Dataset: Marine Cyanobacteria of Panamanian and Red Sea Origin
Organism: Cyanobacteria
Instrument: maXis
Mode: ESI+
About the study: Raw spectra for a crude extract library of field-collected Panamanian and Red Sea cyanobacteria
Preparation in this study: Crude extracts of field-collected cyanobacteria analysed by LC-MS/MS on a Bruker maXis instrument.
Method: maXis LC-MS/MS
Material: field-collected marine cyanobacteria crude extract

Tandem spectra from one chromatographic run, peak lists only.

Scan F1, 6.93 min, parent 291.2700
97.100	56
135.088	63
144.082	53
149.098	43
153.124	73
164.118	54
172.921	55
174.113	53
177.124	39
179.008	46
179.106	37
207.175	37
235.203	49
247.173	81
249.185	97
251.074	55
266.130	50
270.250	52
289.178	62
289.219	107
289.254	142
291.269	999

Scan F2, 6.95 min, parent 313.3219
105.034	143
149.060	999
150.063	80
209.115	65
237.110	73
255.121	69
268.262	58
313.322	136

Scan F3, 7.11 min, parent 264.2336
123.079	163
124.074	132
126.091	153
134.097	123
137.095	86
140.103	112
147.117	130
197.119	78
206.198	106
211.133	102
215.146	77
215.266	77
222.964	75
232.206	77
247.215	144
248.236	99
249.177	79
249.218	83
250.157	247
255.105	90
262.250	233
264.233	999

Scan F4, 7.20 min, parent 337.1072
145.062	19
147.080	39
151.110	27
173.131	23
179.066	25
201.059	20
247.101	28
251.205	17
257.079	27
297.145	39
319.229	22
319.263	26
326.654	28
335.181	49
335.217	66
335.252	45
335.290	23
337.105	999

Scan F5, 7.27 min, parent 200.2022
119.084	59
129.048	72
133.102	52
141.069	84
142.074	43
143.087	67
154.081	50
155.083	242
155.976	46
157.099	72
158.000	75
159.948	63
160.085	62
161.096	58
167.083	52
169.099	72
170.109	240
182.064	46
185.132	106
196.096	48
198.107	51
200.201	999

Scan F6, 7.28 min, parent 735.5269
175.027	87
235.174	139
277.186	90
296.192	87
307.200	423
308.202	176
365.288	83
377.269	80
379.258	999
380.258	300
382.257	101
441.291	109
459.211	55
517.300	89

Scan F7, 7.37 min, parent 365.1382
167.025	65
209.162	41
228.134	57
237.089	46
267.133	57
273.069	56
310.090	54
321.171	39
337.153	36
337.672	73
340.085	57
348.131	75
349.166	41
356.718	56
363.133	36
363.255	98
365.136	999

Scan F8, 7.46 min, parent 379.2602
235.179	70
307.200	995
308.202	154
379.256	999

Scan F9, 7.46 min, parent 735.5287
235.179	98
277.187	50
307.200	456
308.202	89
379.257	999
380.260	208
381.262	47

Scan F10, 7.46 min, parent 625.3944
128.982	58
140.990	54
235.172	56
236.173	86
263.202	54
266.243	229
267.252	78
269.207	45
271.187	65
279.116	54
297.235	67
305.228	55
307.194	162
333.166	50
334.199	54
335.211	58
365.139	67
379.258	201
380.258	87
621.404	52
622.411	76
625.393	999

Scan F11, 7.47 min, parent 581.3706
221.031	55
227.180	59
235.126	61
235.172	66
252.176	58
266.244	41
297.247	63
305.209	92
307.200	66
311.256	43
325.182	95
333.159	46
353.233	79
379.257	147
379.309	60
380.256	44
467.862	61
514.170	61
561.951	60
579.293	60
581.365	999

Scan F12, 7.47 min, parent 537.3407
111.116	72
138.990	79
186.088	53
245.110	63
261.103	132
279.217	56
281.246	85
301.174	70
302.183	78
309.123	59
312.190	67
313.215	69
315.156	63
367.744	82
376.244	70
394.823	71
417.234	93
417.762	72
514.987	70
519.281	58
535.387	115
537.340	999

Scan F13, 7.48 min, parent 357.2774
111.116	232
137.095	120
143.144	252
163.077	370
164.141	394
169.121	127
169.159	180
179.143	137
181.169	999
182.175	304
196.167	244
207.173	180
213.195	232
224.121	109
235.173	109
253.191	354
254.193	162
254.247	115
285.216	579
285.252	173
315.158	127
357.273	820

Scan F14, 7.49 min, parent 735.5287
124.038	58
235.174	78
277.188	46
307.200	534
308.199	159
379.256	999
380.258	217
381.263	65
421.234	73

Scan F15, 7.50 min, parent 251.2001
122.097	84
137.063	41
149.098	54
167.142	51
170.061	54
177.125	53
179.926	58
182.152	54
193.121	430
194.127	116
204.186	45
205.162	46
217.195	56
219.206	55
235.135	77
235.172	61
249.185	999
249.222	297
251.199	152

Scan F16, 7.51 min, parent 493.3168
126.069	43
141.165	68
147.081	44
163.080	44
167.143	44
210.199	42
223.091	51
235.168	402
236.173	117
237.223	55
257.150	375
258.156	125
275.161	104
276.168	55
279.229	62
329.271	55
339.201	43
358.282	46
375.268	48
458.164	43
483.813	49
493.313	999

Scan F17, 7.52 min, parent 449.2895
167.972	72
175.090	77
177.091	75
182.187	95
203.139	66
214.214	97
215.091	110
217.156	144
229.140	76
235.168	67
243.144	62
249.195	61
259.216	82
264.187	73
334.175	75
337.156	53
371.195	97
428.286	91
429.190	61
447.228	72
447.267	111
449.287	999

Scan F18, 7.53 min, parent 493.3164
109.095	62
125.129	45
142.068	37
171.060	42
203.058	39
219.215	40
235.169	219
237.221	50
238.220	44
257.150	110
258.158	47
265.137	38
275.170	85
281.246	62
288.229	59
292.215	39
297.239	41
309.149	40
311.251	42
364.255	43
459.157	60
493.312	999

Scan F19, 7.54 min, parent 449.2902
145.007	48
149.099	35
155.106	33
171.103	33
186.093	46
197.161	43
199.094	33
214.170	32
217.156	48
219.177	41
237.187	57
293.124	36
309.163	47
337.155	36
338.169	43
346.145	47
377.188	39
379.220	47
386.368	41
427.275	42
447.322	34
449.287	999

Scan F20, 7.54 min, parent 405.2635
112.051	53
134.075	73
162.126	89
175.019	73
188.132	86
195.097	73
195.177	55
196.178	52
210.150	87
211.168	190
217.170	49
233.141	60
281.051	69
293.134	101
325.116	59
347.149	48
349.178	54
385.242	87
387.243	54
403.241	95
403.341	62
405.261	999

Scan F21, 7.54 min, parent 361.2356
107.900	143
163.075	992
164.074	162
191.111	122
249.112	315
255.123	105
279.228	91
297.123	91
299.183	112
300.157	217
339.224	141
359.147	107
359.225	193
359.310	91
361.236	999

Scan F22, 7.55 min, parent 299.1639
135.118	27
164.977	26
175.043	26
183.793	26
199.109	25
201.128	21
223.166	45
239.239	21
245.078	35
251.169	27
257.150	76
257.248	29
258.153	22
265.147	22
279.235	23
281.211	20
282.283	39
283.198	18
297.094	20
297.180	35
297.240	413
299.161	999

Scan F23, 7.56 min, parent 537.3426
64.080	24
165.131	23
179.102	31
197.114	29
199.091	31
221.115	44
235.172	36
241.120	24
241.250	30
246.167	23
263.195	23
265.218	31
272.094	22
279.193	25
279.231	29
281.246	23
296.223	25
297.237	36
299.159	57
300.170	30
425.213	31
537.339	999

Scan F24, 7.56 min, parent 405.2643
109.061	55
125.096	65
130.164	72
132.088	72
133.065	65
163.020	74
167.068	126
195.175	175
197.157	50
202.169	75
211.171	161
217.157	164
220.155	69
265.138	81
279.110	70
318.872	74
379.685	75
383.111	87
396.242	70
403.240	81
403.303	68
405.259	999

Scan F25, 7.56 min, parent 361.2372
105.035	195
134.110	207
147.084	125
159.117	201
163.076	691
163.108	149
164.076	131
169.094	165
235.168	149
267.121	180
281.243	502
300.173	140
313.227	280
319.169	250
332.666	183
340.129	180
343.214	131
343.259	146
346.308	192
359.223	238
359.283	134
361.234	999

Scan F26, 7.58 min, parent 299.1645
100.079	26
153.128	28
257.148	36
257.246	52
265.009	29
279.230	40
282.273	61
297.240	629
299.162	999

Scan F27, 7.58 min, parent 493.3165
121.100	21
142.061	25
155.068	21
184.072	24
184.106	20
219.135	17
221.115	21
235.169	24
237.226	18
263.196	22
280.265	20
281.240	23
287.143	18
297.210	28
297.239	59
299.165	29
300.164	18
363.220	23
375.238	21
381.192	18
491.306	18
493.314	999

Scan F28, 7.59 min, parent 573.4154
297.241	999
298.243	233
299.161	236
299.204	44
300.164	59
301.142	75
447.258	49

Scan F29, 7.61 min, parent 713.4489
126.116	59
184.072	39
225.131	62
311.198	43
365.136	45
393.177	49
421.235	90
455.326	44
479.227	49
664.394	58
709.496	47
713.441	999

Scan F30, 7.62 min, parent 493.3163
125.000	28
155.067	50
171.058	30
184.072	61
195.112	27
200.092	18
230.109	41
235.169	33
241.125	28
243.116	21
249.190	37
259.118	56
265.223	23
266.250	36
269.199	25
282.252	20
297.236	76
298.242	20
421.214	20
433.188	19
493.314	999

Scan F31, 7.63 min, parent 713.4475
126.076	26
199.099	20
243.117	18
337.104	21
338.111	29
401.308	19
428.204	27
438.238	22
441.299	21
443.248	25
453.257	16
494.249	29
507.329	19
609.397	27
709.451	26
710.392	33
713.444	999

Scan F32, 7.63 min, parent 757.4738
184.073	178
185.072	82
337.103	61
365.130	57
469.259	78
502.244	83
613.539	68
753.509	114
754.536	94
757.466	999

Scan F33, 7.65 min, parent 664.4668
119.049	116
133.085	87
146.982	103
165.108	118
197.055	102
203.060	103
233.187	322
287.143	78
294.210	69
298.242	78
309.197	112
326.158	103
329.171	112
365.134	175
366.133	93
377.195	89
385.141	78
387.299	110
506.183	109
647.437	166
661.414	73
664.464	999

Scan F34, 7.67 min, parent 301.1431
135.078	37
153.134	45
190.840	46
198.187	46
199.090	49
203.120	52
207.054	33
212.234	44
215.158	43
223.131	60
245.078	58
245.150	33
259.169	36
265.252	34
277.193	54
281.245	37
282.280	183
283.282	40
285.076	37
299.166	228
299.203	52
301.140	999

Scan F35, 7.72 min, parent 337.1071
161.115	68
221.112	78
225.048	83
227.123	86
249.076	60
277.175	87
280.264	121
291.223	118
293.172	90
299.161	175
317.176	114
321.130	64
335.126	321
335.257	122
337.104	999

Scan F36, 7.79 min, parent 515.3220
172.080	54
173.078	32
183.138	34
197.101	31
199.093	46
235.113	29
237.183	43
238.212	33
255.106	46
277.174	33
278.223	52
279.239	52
280.265	64
287.242	43
297.151	43
353.267	43
365.135	28
512.283	55
512.338	40
513.318	38
515.318	999

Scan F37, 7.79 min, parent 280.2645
149.023	999
150.025	129
278.254	43
280.263	170

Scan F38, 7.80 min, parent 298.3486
131.065	114
137.129	93
156.088	137
158.189	160
175.155	170
186.224	188
223.129	123
240.157	135
250.190	98
250.982	114
257.246	321
259.170	177
269.721	139
275.266	207
277.166	135
279.227	309
282.266	125
283.276	93
296.191	105
296.295	195
298.346	999

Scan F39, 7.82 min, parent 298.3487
139.110	742
158.194	999
170.100	422
186.220	522
190.121	522
219.212	843
223.114	412
239.247	376
243.098	376
245.073	843
257.153	889
258.254	348
259.162	357
261.217	522
261.733	577
278.247	742
279.232	467
296.199	394

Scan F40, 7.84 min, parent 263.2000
108.082	370
121.098	536
122.099	314
123.117	456
124.076	247
126.090	487
135.043	247
136.115	290
139.079	493
150.102	308
150.137	351
161.062	370
179.107	487
187.054	364
207.104	345
217.886	419
223.166	382
245.195	364
250.165	277
261.145	543
261.184	475
263.198	999

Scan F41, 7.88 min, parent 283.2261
109.093	65
121.100	81
123.119	39
135.115	51
142.083	55
155.108	69
160.051	60
187.020	38
213.035	38
244.170	51
245.228	66
249.218	38
261.059	134
263.236	104
264.255	52
265.245	56
268.325	60
275.149	60
279.066	44
281.218	46
281.252	117
283.224	999

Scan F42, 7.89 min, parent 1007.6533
512.825	43
515.319	999
516.321	364
517.326	142

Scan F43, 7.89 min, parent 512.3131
156.039	205
158.031	91
185.041	200
206.150	110
233.111	83
235.063	96
238.035	100
239.235	156
240.239	115
266.145	91
301.140	617
301.237	86
302.145	344
313.271	585
314.276	254
322.844	98
331.285	999
332.285	146
377.259	106
411.784	116
438.342	103
510.421	193

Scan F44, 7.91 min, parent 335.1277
121.065	57
133.107	47
167.092	53
221.110	38
236.201	60
259.248	70
263.244	39
314.270	39
319.263	46
332.343	41
333.049	39
333.167	453
333.243	102
335.125	999

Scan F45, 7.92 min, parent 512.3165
199.126	50
222.240	49
233.080	92
239.234	57
253.124	51
259.076	50
264.210	47
295.724	45
301.143	999
302.144	270
303.149	60
309.242	46
313.272	103
314.277	50
318.272	46
331.283	259
332.286	71
333.168	49
339.319	52
417.730	63
510.461	46
512.321	84

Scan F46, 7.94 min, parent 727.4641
170.118	69
175.151	73
184.072	151
227.126	109
337.105	113
365.252	54
385.196	46
403.284	69
409.167	49
419.176	69
453.191	54
467.234	46
497.668	75
585.533	193
590.514	46
723.496	49
724.278	46
727.458	999

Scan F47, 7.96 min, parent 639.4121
56.995	58
184.069	58
184.092	40
214.112	46
227.201	46
273.116	36
301.140	235
309.142	52
315.179	47
317.208	54
327.103	48
329.197	40
333.168	87
337.104	47
358.201	36
361.228	52
365.135	312
381.120	55
387.169	52
512.300	48
566.197	47
639.407	999

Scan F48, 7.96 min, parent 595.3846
139.072	50
211.209	45
235.103	45
276.147	50
301.142	360
302.146	48
303.129	44
314.215	53
315.199	56
317.214	104
319.125	46
319.225	103
320.240	82
321.240	80
329.256	50
337.117	76
338.107	54
437.701	45
455.346	82
509.280	46
593.369	71
595.382	999

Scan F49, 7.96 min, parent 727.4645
184.073	70
301.140	34
338.107	35
361.269	39
365.145	31
387.242	37
403.305	34
453.221	34
456.259	71
585.522	51
586.531	50
620.395	57
723.514	38
727.460	999

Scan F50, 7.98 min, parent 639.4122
91.055	27
184.076	27
253.080	26
301.143	170
302.145	29
306.139	29
329.149	21
333.169	43
359.246	21
361.213	20
363.201	29
365.138	164
365.256	18
366.137	37
381.127	19
636.463	38
637.386	28
639.407	999

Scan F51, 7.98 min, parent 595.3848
127.029	34
165.098	35
201.099	34
209.190	57
240.903	41
287.149	53
301.142	179
302.145	94
303.139	34
314.262	45
314.307	36
315.196	62
315.227	55
317.113	39
317.206	66
319.147	49
319.229	54
334.180	57
379.670	34
460.735	36
492.244	40
595.381	999

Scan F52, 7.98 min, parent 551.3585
132.082	49
142.063	44
186.084	69
208.111	47
209.189	47
245.095	47
271.171	61
273.177	50
299.274	63
301.140	201
331.141	56
332.155	45
365.192	42
430.252	45
437.181	47
448.208	34
451.261	46
527.477	47
531.295	34
531.385	47
549.334	41
551.356	999

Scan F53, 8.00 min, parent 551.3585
156.074	85
186.088	54
209.198	23
213.121	34
273.176	23
275.150	35
279.107	31
281.855	31
283.225	109
291.182	47
295.225	25
301.143	75
302.144	75
315.190	36
335.255	25
425.216	58
461.268	29
461.761	56
465.242	68
470.268	32
515.908	36
551.354	999

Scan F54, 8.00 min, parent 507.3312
126.067	42
156.083	51
177.091	40
197.242	47
283.220	50
285.177	41
299.181	43
301.140	999
301.215	59
302.146	209
313.274	84
331.282	61
331.651	45
421.222	70
422.233	61
441.304	43
504.761	41
505.314	51
507.328	937

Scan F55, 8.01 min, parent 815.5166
184.074	50
197.156	80
421.231	51
441.229	76
566.647	73
590.078	79
811.597	73
815.510	999

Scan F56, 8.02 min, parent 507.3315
111.046	22
155.067	48
186.085	25
200.103	25
209.189	50
223.136	21
223.201	36
251.198	25
253.108	30
266.261	22
283.223	39
301.140	342
301.190	35
302.140	58
307.180	22
325.153	21
331.289	31
381.188	36
421.224	35
422.223	27
452.262	22
507.328	999

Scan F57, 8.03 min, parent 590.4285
65.034	141
121.062	113
133.084	240
217.126	185
237.051	144
247.209	213
283.223	141
291.235	117
293.174	194
301.146	374
311.253	110
317.251	141
321.117	151
331.193	149
333.169	196
337.103	153
365.107	189
448.274	139
453.727	141
573.390	362
574.402	172
590.426	999

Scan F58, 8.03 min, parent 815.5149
184.072	94
319.229	61
328.118	75
337.109	85
426.276	48
507.279	60
815.508	999

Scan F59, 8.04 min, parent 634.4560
133.086	128
165.088	128
179.124	185
184.074	160
209.185	128
247.206	213
287.127	179
301.138	135
331.144	125
334.177	138
337.103	348
338.104	132
339.192	160
349.243	207
357.193	179
363.204	254
365.122	266
416.775	179
617.428	185
618.423	260
631.422	144
634.450	999

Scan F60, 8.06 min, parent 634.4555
121.106	217
177.122	145
186.081	253
187.122	250
235.097	206
247.205	329
248.206	228
293.166	170
310.995	206
311.192	214
311.266	145
334.162	268
337.105	228
338.119	152
349.244	416
364.200	214
424.086	210
617.430	337
618.425	264
632.304	145
632.405	264
634.450	999

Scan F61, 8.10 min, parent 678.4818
125.098	273
175.097	269
184.074	209
247.197	165
271.192	261
291.228	265
303.175	180
308.090	229
319.081	249
333.177	257
335.190	345
337.110	257
349.249	261
363.114	169
365.137	481
365.189	185
366.141	353
411.232	189
661.451	441
662.445	221
676.470	281
678.479	999

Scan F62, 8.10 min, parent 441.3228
121.059	40
185.079	40
187.073	41
209.188	151
221.150	46
231.172	999
232.176	121
235.135	49
235.170	54
235.200	56
249.183	169
291.234	67
292.237	56
315.177	260
316.178	54
438.228	40
439.233	47
439.261	54

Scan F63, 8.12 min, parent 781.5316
184.074	330
351.183	58
375.247	72
385.097	50
453.278	70
458.539	66
465.269	44
506.545	79
594.248	70
781.528	999
